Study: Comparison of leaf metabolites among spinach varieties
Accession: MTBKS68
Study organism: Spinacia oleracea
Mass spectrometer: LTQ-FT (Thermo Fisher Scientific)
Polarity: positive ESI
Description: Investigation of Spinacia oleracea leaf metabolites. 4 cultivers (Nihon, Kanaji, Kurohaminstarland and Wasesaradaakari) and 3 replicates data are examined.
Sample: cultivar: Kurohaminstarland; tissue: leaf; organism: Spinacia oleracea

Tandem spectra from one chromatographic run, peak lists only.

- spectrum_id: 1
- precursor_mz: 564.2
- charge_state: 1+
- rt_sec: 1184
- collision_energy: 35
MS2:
- 207.2/43
- 309.2/44
- 460.3/47
- 474.5/93
- 476.1/74
- 476.9/54
- 532.4/63
- 534.6/96
- 535.4/78
- 543.3/46
- 546.2/78
- 552.1/98
- 554.4/90
- 555.3/100

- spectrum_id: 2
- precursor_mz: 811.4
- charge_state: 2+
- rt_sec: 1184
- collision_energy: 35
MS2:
- 666.2/14
- 666.8/7
- 680.2/57
- 681.0/16
- 722.8/23
- 736.7/100
- 737.5/33
- 788.5/22
- 793.6/14
- 1066.4/9
- 1164.5/8
- 1165.6/22
- 1166.7/6
- 1222.5/10

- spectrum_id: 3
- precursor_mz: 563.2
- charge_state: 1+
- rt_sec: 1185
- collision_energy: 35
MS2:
- 400.5/21
- 401.8/9
- 432.5/11
- 441.3/8
- 474.9/6
- 476.0/7
- 484.0/6
- 531.5/20
- 533.6/100
- 534.4/62
- 541.5/5
- 544.6/13
- 553.5/26
- 554.9/7

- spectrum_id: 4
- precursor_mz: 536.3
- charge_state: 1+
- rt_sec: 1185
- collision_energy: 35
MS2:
- 270.5/14
- 308.1/72
- 334.6/8
- 360.2/15
- 396.9/10
- 439.3/9
- 444.7/9
- 448.3/9
- 466.1/11
- 477.8/12
- 483.0/26
- 487.9/18
- 499.9/18
- 518.1/100

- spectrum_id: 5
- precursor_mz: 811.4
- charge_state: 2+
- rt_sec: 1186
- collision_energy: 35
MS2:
- 666.2/17
- 680.2/54
- 680.9/13
- 723.1/13
- 736.7/100
- 737.4/26
- 788.3/20
- 789.1/5
- 793.9/6
- 1066.5/8
- 1164.5/9
- 1165.6/16
- 1166.6/5
- 1222.5/7

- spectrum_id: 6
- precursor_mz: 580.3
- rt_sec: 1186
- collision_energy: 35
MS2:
- 367.2/30
- 368.1/100
- 398.4/12
- 418.2/12
- 489.9/24
- 498.7/14
- 499.8/16
- 518.2/13
- 542.9/13
- 548.3/63
- 551.0/13
- 562.1/35
- 570.7/35
- 571.4/19

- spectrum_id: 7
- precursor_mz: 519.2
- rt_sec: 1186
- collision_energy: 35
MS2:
- 273.2/21
- 343.4/21
- 386.3/84
- 387.2/47
- 418.0/52
- 421.6/22
- 429.7/34
- 430.6/23
- 452.9/25
- 468.8/100
- 483.6/24
- 501.3/76
- 501.9/35
- 504.4/38

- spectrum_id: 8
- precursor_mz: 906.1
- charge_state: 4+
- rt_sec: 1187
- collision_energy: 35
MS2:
- 874.3/23
- 878.5/25
- 890.7/26
- 1017.1/21
- 1082.6/57
- 1088.7/50
- 1115.9/67
- 1121.3/75
- 1122.0/100
- 1132.2/40
- 1153.5/27
- 1159.6/36
- 1164.7/35
- 1170.8/24

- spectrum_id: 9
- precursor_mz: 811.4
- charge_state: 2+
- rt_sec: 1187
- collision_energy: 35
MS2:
- 666.4/16
- 680.2/57
- 681.0/17
- 722.9/13
- 727.8/6
- 736.7/100
- 737.5/46
- 788.6/24
- 793.3/6
- 794.0/8
- 1066.4/7
- 1164.5/13
- 1165.5/23
- 1222.5/9

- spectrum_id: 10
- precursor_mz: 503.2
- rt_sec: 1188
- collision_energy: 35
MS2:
- 333.5/21
- 407.4/17
- 414.1/59
- 416.4/19
- 417.2/18
- 421.9/28
- 422.7/100
- 432.1/19
- 438.5/21
- 446.3/18
- 467.4/54
- 485.5/50
- 491.4/33
- 494.6/16

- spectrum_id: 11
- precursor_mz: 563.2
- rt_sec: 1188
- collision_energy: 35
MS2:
- 400.6/9
- 433.5/13
- 438.9/10
- 476.2/19
- 482.0/8
- 516.7/10
- 527.4/11
- 531.7/11
- 533.5/100
- 534.3/60
- 534.9/8
- 541.0/14
- 545.2/17
- 554.6/14

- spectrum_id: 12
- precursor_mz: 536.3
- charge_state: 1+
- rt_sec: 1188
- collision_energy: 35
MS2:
- 279.1/15
- 294.3/19
- 309.1/21
- 376.3/45
- 403.6/31
- 417.2/34
- 440.5/28
- 472.2/17
- 492.3/15
- 500.9/21
- 506.4/20
- 520.2/100
- 527.1/39
- 530.4/18

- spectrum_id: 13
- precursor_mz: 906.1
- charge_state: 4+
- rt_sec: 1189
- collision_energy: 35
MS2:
- 1073.2/17
- 1076.7/21
- 1083.0/37
- 1088.7/87
- 1110.0/31
- 1115.7/79
- 1121.3/38
- 1121.9/100
- 1126.5/24
- 1132.1/27
- 1159.1/24
- 1159.9/24
- 1164.8/20
- 1170.4/27

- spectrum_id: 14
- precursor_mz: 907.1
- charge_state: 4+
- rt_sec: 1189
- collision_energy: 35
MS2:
- 1073.5/7
- 1083.4/22
- 1089.1/39
- 1110.6/9
- 1116.3/42
- 1122.2/100
- 1126.7/6
- 1132.5/11
- 1133.1/7
- 1154.0/7
- 1160.3/16
- 1165.4/14
- 1171.0/15
- 1171.6/13

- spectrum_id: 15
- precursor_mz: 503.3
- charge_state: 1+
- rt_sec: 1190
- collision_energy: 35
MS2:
- 191.1/18
- 281.5/17
- 347.3/23
- 351.2/34
- 363.2/18
- 379.5/31
- 407.0/26
- 410.6/17
- 412.7/18
- 413.6/36
- 422.1/100
- 432.1/17
- 485.1/48
- 494.3/19

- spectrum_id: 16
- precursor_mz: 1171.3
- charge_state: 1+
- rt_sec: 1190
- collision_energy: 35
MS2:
- 1021.5/15
- 1044.8/100
- 1066.0/47
- 1112.9/92
- 1153.5/24

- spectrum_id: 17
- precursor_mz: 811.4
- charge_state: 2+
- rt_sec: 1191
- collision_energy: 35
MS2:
- 666.1/14
- 680.3/61
- 722.9/19
- 727.9/5
- 736.5/28
- 737.2/100
- 788.2/13
- 788.9/11
- 793.5/9
- 1066.5/9
- 1164.6/12
- 1165.5/19
- 1166.6/6
- 1222.5/10

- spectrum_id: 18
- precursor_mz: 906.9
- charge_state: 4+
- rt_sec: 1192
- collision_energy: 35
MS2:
- 891.2/8
- 1082.9/24
- 1088.4/13
- 1089.1/52
- 1110.1/9
- 1115.9/33
- 1121.8/100
- 1122.6/14
- 1126.9/12
- 1132.4/19
- 1154.2/9
- 1159.9/19
- 1165.1/23
- 1170.9/35

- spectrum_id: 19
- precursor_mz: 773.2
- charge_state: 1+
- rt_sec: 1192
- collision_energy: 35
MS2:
- 302.1/5
- 317.2/100
- 359.2/6
- 448.6/4
- 461.1/8
- 479.0/9
- 521.3/5
- 554.1/6
- 610.5/10
- 611.4/10
- 640.5/10
- 641.2/11
- 741.4/5
- 755.1/9

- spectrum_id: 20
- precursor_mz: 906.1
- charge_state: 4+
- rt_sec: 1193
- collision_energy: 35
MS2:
- 873.3/8
- 1076.2/8
- 1082.1/11
- 1086.0/8
- 1088.1/31
- 1115.1/22
- 1121.2/100
- 1126.1/9
- 1131.7/14
- 1153.1/9
- 1159.0/7
- 1159.6/7
- 1164.4/8
- 1170.0/12

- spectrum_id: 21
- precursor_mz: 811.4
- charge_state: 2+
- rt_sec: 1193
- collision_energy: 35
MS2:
- 666.3/17
- 680.2/44
- 680.9/15
- 723.2/17
- 728.0/4
- 736.8/100
- 737.5/26
- 788.5/23
- 793.6/13
- 1066.5/6
- 1164.6/10
- 1165.5/20
- 1166.5/6
- 1222.5/8

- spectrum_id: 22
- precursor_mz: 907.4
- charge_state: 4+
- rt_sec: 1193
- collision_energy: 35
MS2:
- 878.8/12
- 891.3/16
- 1082.9/22
- 1083.6/15
- 1089.0/37
- 1089.6/32
- 1115.9/22
- 1116.6/32
- 1121.6/34
- 1122.4/100
- 1132.6/16
- 1160.4/23
- 1165.4/19
- 1171.3/30

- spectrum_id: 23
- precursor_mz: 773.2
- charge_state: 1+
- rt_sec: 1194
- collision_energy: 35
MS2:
- 302.2/8
- 317.1/100
- 359.2/6
- 449.2/12
- 461.1/3
- 479.0/9
- 491.2/3
- 610.6/6
- 611.2/5
- 640.5/9
- 641.2/6

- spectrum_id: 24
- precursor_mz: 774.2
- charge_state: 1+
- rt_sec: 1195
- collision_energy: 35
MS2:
- 303.1/12
- 317.1/100
- 318.2/51
- 359.2/12
- 450.2/15
- 479.2/7
- 480.1/9
- 598.3/13
- 611.3/5
- 612.0/5
- 640.7/10
- 642.0/15
- 747.3/10
- 755.4/9

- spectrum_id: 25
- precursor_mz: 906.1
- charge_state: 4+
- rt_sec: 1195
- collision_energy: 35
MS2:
- 878.2/11
- 891.0/12
- 1045.1/7
- 1082.7/25
- 1088.5/46
- 1115.7/43
- 1120.4/9
- 1121.6/100
- 1132.4/12
- 1153.4/12
- 1159.2/8
- 1160.0/10
- 1164.6/13
- 1170.6/17

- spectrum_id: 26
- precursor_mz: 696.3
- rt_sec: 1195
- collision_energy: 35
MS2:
- 249.5/48
- 321.5/80
- 338.8/72
- 427.1/65
- 448.2/48
- 470.8/53
- 487.1/46
- 506.0/80
- 531.8/85
- 572.8/84
- 597.3/64
- 601.0/70
- 649.8/55
- 678.4/100

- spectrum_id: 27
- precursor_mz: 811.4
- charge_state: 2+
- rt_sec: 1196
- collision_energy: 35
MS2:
- 666.2/14
- 666.8/6
- 680.2/52
- 680.9/15
- 722.8/12
- 728.0/6
- 736.7/100
- 737.5/26
- 788.7/19
- 793.2/6
- 1066.4/8
- 1164.5/9
- 1165.5/19
- 1222.6/7

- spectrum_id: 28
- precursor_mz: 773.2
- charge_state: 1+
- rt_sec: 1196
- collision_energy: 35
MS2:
- 302.1/7
- 317.2/100
- 359.2/9
- 449.1/5
- 460.9/4
- 478.9/13
- 610.9/8
- 640.8/14

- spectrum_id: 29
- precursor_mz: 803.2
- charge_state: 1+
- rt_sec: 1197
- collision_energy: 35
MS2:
- 332.1/12
- 347.1/100
- 389.0/15
- 479.0/8
- 509.0/11
- 641.0/6
- 670.3/7
- 671.0/8

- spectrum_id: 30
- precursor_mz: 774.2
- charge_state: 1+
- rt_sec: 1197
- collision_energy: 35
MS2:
- 302.1/15
- 317.0/100
- 318.0/85
- 449.2/15
- 450.3/15
- 480.1/29
- 598.2/26
- 611.4/22
- 640.8/18
- 641.9/24
- 744.6/12
- 749.8/14
- 755.2/17
- 756.1/13

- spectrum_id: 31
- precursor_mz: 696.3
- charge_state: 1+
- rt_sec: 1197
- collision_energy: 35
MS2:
- 309.1/22
- 339.0/30
- 470.6/100
- 498.1/19
- 502.5/31
- 520.5/19
- 534.0/25
- 537.9/20
- 584.5/25
- 636.2/26
- 652.3/18
- 660.4/26
- 671.1/31
- 678.2/95

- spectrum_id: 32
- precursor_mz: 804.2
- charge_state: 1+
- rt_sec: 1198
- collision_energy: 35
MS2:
- 332.4/10
- 347.1/100
- 348.1/68
- 389.1/20
- 390.2/12
- 479.1/13
- 480.2/19
- 510.0/18
- 641.1/13
- 642.1/8
- 672.0/6
- 729.2/11
- 729.9/13
- 764.0/15

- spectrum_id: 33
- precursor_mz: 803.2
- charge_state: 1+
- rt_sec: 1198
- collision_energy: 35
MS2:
- 332.2/9
- 347.1/100
- 359.2/3
- 389.2/22
- 479.1/20
- 509.0/9
- 641.0/10
- 670.8/11

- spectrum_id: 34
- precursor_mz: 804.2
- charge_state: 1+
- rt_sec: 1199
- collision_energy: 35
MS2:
- 332.0/13
- 347.0/100
- 348.1/14
- 389.1/15
- 390.2/3
- 479.1/21
- 480.2/4
- 491.0/3
- 508.9/10
- 641.0/10
- 641.8/3
- 670.8/14
- 671.7/3

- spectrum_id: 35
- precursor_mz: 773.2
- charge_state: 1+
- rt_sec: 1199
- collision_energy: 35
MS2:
- 300.9/7
- 317.1/100
- 359.2/6
- 449.3/14
- 479.1/10
- 491.1/6
- 575.1/3
- 592.7/4
- 610.3/5
- 611.1/6
- 640.8/14
- 682.3/4
- 742.4/4
- 754.4/10

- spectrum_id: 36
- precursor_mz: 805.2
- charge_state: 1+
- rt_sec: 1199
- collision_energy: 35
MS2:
- 332.1/16
- 347.2/100
- 348.2/62
- 349.2/50
- 478.9/13
- 480.2/16
- 481.2/13
- 492.2/17
- 511.2/16
- 673.0/12
- 715.2/13
- 730.4/22
- 744.1/18
- 773.5/13

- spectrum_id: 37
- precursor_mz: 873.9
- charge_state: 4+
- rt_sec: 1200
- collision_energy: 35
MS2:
- 846.1/7
- 973.4/5
- 1039.6/19
- 1045.6/52
- 1072.8/17
- 1078.5/100
- 1079.4/7
- 1083.7/7
- 1089.2/26
- 1116.5/12
- 1121.5/7
- 1127.2/7
- 1127.8/21
- 1460.2/6

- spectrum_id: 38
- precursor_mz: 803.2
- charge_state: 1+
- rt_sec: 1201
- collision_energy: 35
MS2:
- 331.1/4
- 332.2/11
- 347.1/100
- 389.2/22
- 478.5/3
- 479.2/35
- 491.2/8
- 509.2/7
- 641.1/12
- 670.9/10

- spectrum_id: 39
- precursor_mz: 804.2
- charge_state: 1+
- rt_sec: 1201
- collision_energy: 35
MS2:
- 332.1/11
- 347.1/100
- 389.1/8
- 479.1/9
- 508.9/7
- 641.0/8
- 670.9/12

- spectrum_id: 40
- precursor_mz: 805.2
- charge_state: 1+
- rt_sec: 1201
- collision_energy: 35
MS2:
- 332.1/13
- 333.2/22
- 334.1/12
- 347.1/100
- 348.1/95
- 349.2/91
- 359.1/18
- 389.1/24
- 391.2/20
- 480.1/26
- 481.1/50
- 510.0/46
- 511.1/14
- 643.0/32

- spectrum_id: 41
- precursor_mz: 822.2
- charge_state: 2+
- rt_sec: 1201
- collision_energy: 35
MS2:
- 347.2/15
- 421.1/16
- 476.1/5
- 487.2/4
- 583.1/10
- 640.1/8
- 649.2/92
- 709.0/3
- 756.2/5
- 841.1/39
- 1186.9/100

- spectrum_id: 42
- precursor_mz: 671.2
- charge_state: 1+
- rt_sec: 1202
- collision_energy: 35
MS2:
- 332.1/5
- 347.1/100
- 508.9/5

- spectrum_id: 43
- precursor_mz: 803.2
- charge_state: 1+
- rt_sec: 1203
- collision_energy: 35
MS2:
- 332.2/14
- 347.1/100
- 389.2/26
- 479.2/31
- 491.2/6
- 508.9/11
- 641.1/13
- 670.7/10

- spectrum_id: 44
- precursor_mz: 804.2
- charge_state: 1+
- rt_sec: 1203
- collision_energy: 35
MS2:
- 332.2/11
- 347.1/100
- 389.2/10
- 479.1/11
- 508.9/8
- 641.1/8
- 670.9/10

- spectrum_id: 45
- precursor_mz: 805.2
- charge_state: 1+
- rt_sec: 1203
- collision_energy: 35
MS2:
- 347.2/100
- 348.1/69
- 349.1/48
- 391.5/46
- 479.1/21
- 481.2/22
- 510.1/14
- 511.0/45
- 642.0/14
- 643.0/25
- 671.6/15
- 672.8/38
- 673.8/21
- 730.4/18

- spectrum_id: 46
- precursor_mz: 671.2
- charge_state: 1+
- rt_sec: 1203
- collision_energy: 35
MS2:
- 332.1/5
- 347.1/100
- 508.9/6

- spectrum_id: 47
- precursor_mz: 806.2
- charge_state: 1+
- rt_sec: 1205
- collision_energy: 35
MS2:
- 332.9/39
- 347.1/99
- 348.1/84
- 349.1/100
- 390.3/27
- 643.9/100
- 663.5/25
- 673.8/44
- 715.8/29
- 732.0/39
- 761.4/23
- 771.4/31
- 774.4/26
- 787.8/45

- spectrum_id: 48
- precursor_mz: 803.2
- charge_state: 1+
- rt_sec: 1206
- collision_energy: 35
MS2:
- 332.1/8
- 347.1/100
- 359.2/5
- 389.1/29
- 479.2/26
- 491.0/8
- 509.0/8
- 641.1/18
- 670.8/10

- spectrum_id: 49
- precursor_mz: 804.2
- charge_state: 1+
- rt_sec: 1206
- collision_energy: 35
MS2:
- 332.1/7
- 347.1/100
- 348.1/27
- 389.1/22
- 390.1/8
- 479.1/18
- 480.2/8
- 491.1/6
- 509.0/7
- 509.9/4
- 640.9/13
- 641.9/4
- 671.0/9
- 672.0/5

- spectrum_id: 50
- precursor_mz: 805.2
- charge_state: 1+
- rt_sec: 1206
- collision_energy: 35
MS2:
- 332.3/20
- 347.1/100
- 348.1/93
- 349.3/93
- 389.1/17
- 479.0/14
- 480.0/24
- 481.2/22
- 510.5/21
- 641.1/19
- 642.9/38
- 672.8/20
- 787.4/21
- 791.5/22

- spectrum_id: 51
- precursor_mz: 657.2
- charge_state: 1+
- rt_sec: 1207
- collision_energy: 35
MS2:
- 318.0/5
- 333.1/100
- 494.9/8

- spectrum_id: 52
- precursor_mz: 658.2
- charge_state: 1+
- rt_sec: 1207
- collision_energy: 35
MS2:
- 318.2/5
- 333.1/89
- 334.2/100
- 494.9/4
- 496.0/15

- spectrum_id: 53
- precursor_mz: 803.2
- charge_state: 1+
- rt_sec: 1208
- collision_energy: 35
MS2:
- 332.2/10
- 347.1/100
- 389.1/25
- 479.1/24
- 491.2/4
- 509.1/11
- 640.9/10
- 670.8/14
- 729.3/3

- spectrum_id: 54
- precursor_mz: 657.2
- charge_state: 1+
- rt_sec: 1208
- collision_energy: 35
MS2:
- 318.1/5
- 333.1/100
- 495.0/8

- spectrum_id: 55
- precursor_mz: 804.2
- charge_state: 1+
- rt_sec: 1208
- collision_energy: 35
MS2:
- 332.2/21
- 333.2/17
- 347.1/99
- 348.2/100
- 389.1/21
- 390.1/23
- 479.1/11
- 480.1/28
- 492.1/10
- 509.1/10
- 641.0/11
- 642.1/23
- 672.0/14
- 729.4/22

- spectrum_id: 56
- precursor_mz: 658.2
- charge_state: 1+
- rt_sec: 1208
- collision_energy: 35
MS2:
- 318.1/4
- 319.1/7
- 333.1/91
- 334.2/100
- 376.1/4
- 494.9/5
- 496.1/15

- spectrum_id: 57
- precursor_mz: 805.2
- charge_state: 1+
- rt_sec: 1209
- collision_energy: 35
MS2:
- 334.2/15
- 347.1/100
- 348.2/58
- 349.2/61
- 390.2/18
- 480.1/19
- 481.2/51
- 643.4/17
- 672.6/18
- 684.5/30
- 719.2/23
- 730.3/18
- 738.6/27
- 787.3/37

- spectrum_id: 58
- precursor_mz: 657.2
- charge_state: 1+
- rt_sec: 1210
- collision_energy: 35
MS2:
- 318.1/4
- 333.1/100
- 495.1/8

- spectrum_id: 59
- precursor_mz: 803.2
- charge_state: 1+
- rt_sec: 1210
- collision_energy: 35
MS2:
- 331.1/4
- 332.2/12
- 347.1/100
- 389.1/14
- 479.1/13
- 491.1/6
- 509.1/5
- 640.9/8
- 670.9/8

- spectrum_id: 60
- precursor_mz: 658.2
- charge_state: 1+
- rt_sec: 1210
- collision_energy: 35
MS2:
- 318.2/4
- 319.1/4
- 333.1/76
- 334.1/100
- 494.9/3
- 496.2/10
